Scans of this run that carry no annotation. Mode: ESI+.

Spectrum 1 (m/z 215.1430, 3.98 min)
mz_values = np.array([64.078, 64.082, 131.085, 145.101, 159.117, 173.096, 173.132, 187.148, 200.120, 215.143])
intensity_values = np.array([2, 2, 1, 14, 2, 2, 2, 8, 2, 100])

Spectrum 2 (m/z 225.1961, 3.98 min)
mz_values = np.array([61.040, 83.086, 100.112, 101.116, 143.118, 225.196])
intensity_values = np.array([11, 13, 85, 4, 20, 100])

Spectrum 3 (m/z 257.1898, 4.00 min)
mz_values = np.array([69.070, 81.070, 105.070, 119.086, 131.086, 145.101, 157.101, 159.117, 183.117, 199.148])
intensity_values = np.array([20, 25, 100, 32, 23, 57, 18, 69, 18, 19])

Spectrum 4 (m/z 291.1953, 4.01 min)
mz_values = np.array([79.055, 81.070, 93.070, 107.086, 117.070, 119.086, 131.086, 135.080, 145.101, 147.080])
intensity_values = np.array([44, 81, 44, 44, 44, 100, 46, 58, 62, 85])

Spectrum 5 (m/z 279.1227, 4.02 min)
mz_values = np.array([181.086, 191.070, 202.099, 203.106, 205.086, 206.094, 218.094, 233.117, 248.104, 279.122])
intensity_values = np.array([32, 33, 20, 29, 22, 100, 8, 78, 25, 17])

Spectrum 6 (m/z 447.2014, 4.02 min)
mz_values = np.array([166.062, 181.086, 195.065, 206.094, 218.093, 221.117, 233.117, 249.112, 347.149, 348.152])
intensity_values = np.array([28, 100, 21, 21, 19, 19, 24, 19, 54, 17])

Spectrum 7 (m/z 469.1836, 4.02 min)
mz_values = np.array([63.893, 63.896, 166.063, 181.086, 342.783, 355.113, 395.044, 396.010, 431.902, 469.181])
intensity_values = np.array([100, 14, 8, 25, 7, 8, 6, 7, 7, 30])

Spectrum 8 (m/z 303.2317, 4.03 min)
mz_values = np.array([95.086, 107.086, 109.101, 121.101, 147.116, 161.132, 177.127, 245.189, 285.221, 303.231])
intensity_values = np.array([73, 57, 49, 54, 79, 53, 60, 86, 100, 78])

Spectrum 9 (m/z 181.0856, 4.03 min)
mz_values = np.array([91.054, 136.052, 166.062, 167.066, 181.086])
intensity_values = np.array([5, 22, 100, 5, 23])

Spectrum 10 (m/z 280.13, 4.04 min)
mz_values = np.array([181.086, 191.070, 202.099, 203.106, 205.086, 206.094, 207.097, 233.117, 234.121, 248.104])
intensity_values = np.array([36, 42, 22, 33, 23, 100, 27, 79, 26, 26])

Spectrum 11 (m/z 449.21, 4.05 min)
mz_values = np.array([166.062, 167.066, 181.086, 182.089, 195.065, 206.093, 207.097, 219.097, 234.120, 249.110])
intensity_values = np.array([31, 19, 100, 69, 21, 21, 20, 20, 23, 19])

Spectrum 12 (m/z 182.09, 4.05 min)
mz_values = np.array([91.055, 136.052, 166.062, 167.066, 182.089])
intensity_values = np.array([6, 24, 100, 19, 5])

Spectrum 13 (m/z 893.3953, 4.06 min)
mz_values = np.array([166.062, 181.086, 206.094, 221.117, 233.117, 249.112, 261.112, 279.122, 347.147])
intensity_values = np.array([21, 100, 14, 15, 19, 7, 7, 32, 4])

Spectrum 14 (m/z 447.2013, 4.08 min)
mz_values = np.array([166.062, 181.086, 195.065, 206.094, 218.094, 221.117, 233.117, 249.112, 347.149, 348.153])
intensity_values = np.array([28, 100, 23, 22, 20, 17, 20, 20, 55, 21])

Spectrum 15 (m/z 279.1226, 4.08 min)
mz_values = np.array([181.086, 191.070, 202.099, 203.107, 205.086, 206.094, 207.097, 233.117, 248.104, 279.122])
intensity_values = np.array([27, 36, 20, 36, 22, 100, 9, 81, 27, 17])

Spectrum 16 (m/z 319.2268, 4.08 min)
mz_values = np.array([81.070, 83.086, 95.086, 213.127, 231.138, 243.174, 255.211, 283.206, 301.216, 319.227])
intensity_values = np.array([14, 15, 16, 17, 16, 20, 11, 48, 100, 57])

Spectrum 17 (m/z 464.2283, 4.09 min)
mz_values = np.array([63.890, 166.062, 181.086, 182.089, 205.086, 206.093, 221.117, 233.117, 248.104, 279.123])
intensity_values = np.array([6, 31, 100, 7, 6, 22, 7, 25, 8, 32])

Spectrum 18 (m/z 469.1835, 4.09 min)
mz_values = np.array([115.026, 119.124, 181.086, 309.166, 332.327, 355.116, 363.896, 409.254])
intensity_values = np.array([40, 38, 85, 74, 45, 51, 41, 100])

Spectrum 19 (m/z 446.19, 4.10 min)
mz_values = np.array([166.062, 181.086, 195.065, 206.094, 218.093, 221.117, 233.117, 234.089, 347.149, 348.152])
intensity_values = np.array([16, 57, 12, 12, 11, 11, 14, 10, 100, 11])

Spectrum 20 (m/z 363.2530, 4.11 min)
mz_values = np.array([81.070, 93.070, 95.086, 105.070, 107.086, 109.101, 121.101, 135.117, 145.101, 147.117])
intensity_values = np.array([61, 59, 79, 42, 44, 100, 47, 54, 42, 56])

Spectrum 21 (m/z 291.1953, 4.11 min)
mz_values = np.array([79.055, 81.070, 95.086, 97.102, 107.086, 119.086, 121.101, 123.080, 145.101, 147.080])
intensity_values = np.array([52, 71, 52, 49, 58, 100, 60, 59, 53, 87])

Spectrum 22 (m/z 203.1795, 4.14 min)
mz_values = np.array([81.070, 95.086, 105.070, 107.086, 109.101, 119.086, 121.101, 133.101, 147.117, 203.179])
intensity_values = np.array([18, 58, 17, 31, 35, 16, 19, 19, 41, 100])

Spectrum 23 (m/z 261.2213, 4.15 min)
mz_values = np.array([81.070, 95.086, 109.101, 111.081, 123.080, 135.117, 147.117, 173.133, 243.211, 261.221])
intensity_values = np.array([48, 84, 64, 37, 44, 38, 48, 37, 100, 89])

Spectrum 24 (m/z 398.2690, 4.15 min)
mz_values = np.array([124.112, 142.123, 201.091, 257.153, 258.157, 398.269])
intensity_values = np.array([51, 13, 10, 84, 7, 100])

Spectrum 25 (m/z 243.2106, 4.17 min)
mz_values = np.array([81.070, 95.086, 119.086, 133.101, 135.117, 147.117, 161.132, 173.132, 187.148, 243.210])
intensity_values = np.array([26, 40, 22, 23, 23, 37, 30, 36, 36, 100])

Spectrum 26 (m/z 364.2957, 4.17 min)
mz_values = np.array([72.056, 81.070, 84.081, 98.097, 166.134, 180.149, 228.170, 234.196, 262.228, 332.269])
intensity_values = np.array([47, 34, 100, 50, 61, 40, 32, 53, 50, 64])

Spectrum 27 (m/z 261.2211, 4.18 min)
mz_values = np.array([81.070, 95.086, 97.101, 109.101, 123.117, 133.101, 147.117, 151.112, 243.210, 261.221])
intensity_values = np.array([25, 100, 30, 66, 25, 27, 21, 35, 19, 68])

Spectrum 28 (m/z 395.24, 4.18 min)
mz_values = np.array([98.097, 182.154, 311.117, 334.208, 335.218, 395.240])
intensity_values = np.array([100, 15, 44, 4, 19, 22])

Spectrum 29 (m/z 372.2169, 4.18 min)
mz_values = np.array([64.033, 64.037, 95.086, 124.112, 142.123, 231.101, 316.155, 372.217])
intensity_values = np.array([1, 2, 1, 28, 3, 17, 1, 100])

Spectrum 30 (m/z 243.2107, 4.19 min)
mz_values = np.array([81.070, 95.086, 119.086, 133.101, 135.117, 147.117, 161.132, 173.132, 187.148, 243.210])
intensity_values = np.array([20, 31, 19, 21, 18, 35, 27, 30, 35, 100])

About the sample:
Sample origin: Euphorbiaceae
Instrument: Q-Exactive Plus
Preparation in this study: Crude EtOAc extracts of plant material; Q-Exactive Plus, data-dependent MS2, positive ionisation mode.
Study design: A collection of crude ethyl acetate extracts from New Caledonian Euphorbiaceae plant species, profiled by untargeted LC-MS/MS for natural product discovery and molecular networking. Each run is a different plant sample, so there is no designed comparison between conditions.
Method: Q-Exactive Plus, ddMS2, positive mode
Material: plant crude extract
Setting: New Caledonia
Extract: ethyl acetate
Study: New Caledonian Euphorbiaceae part1
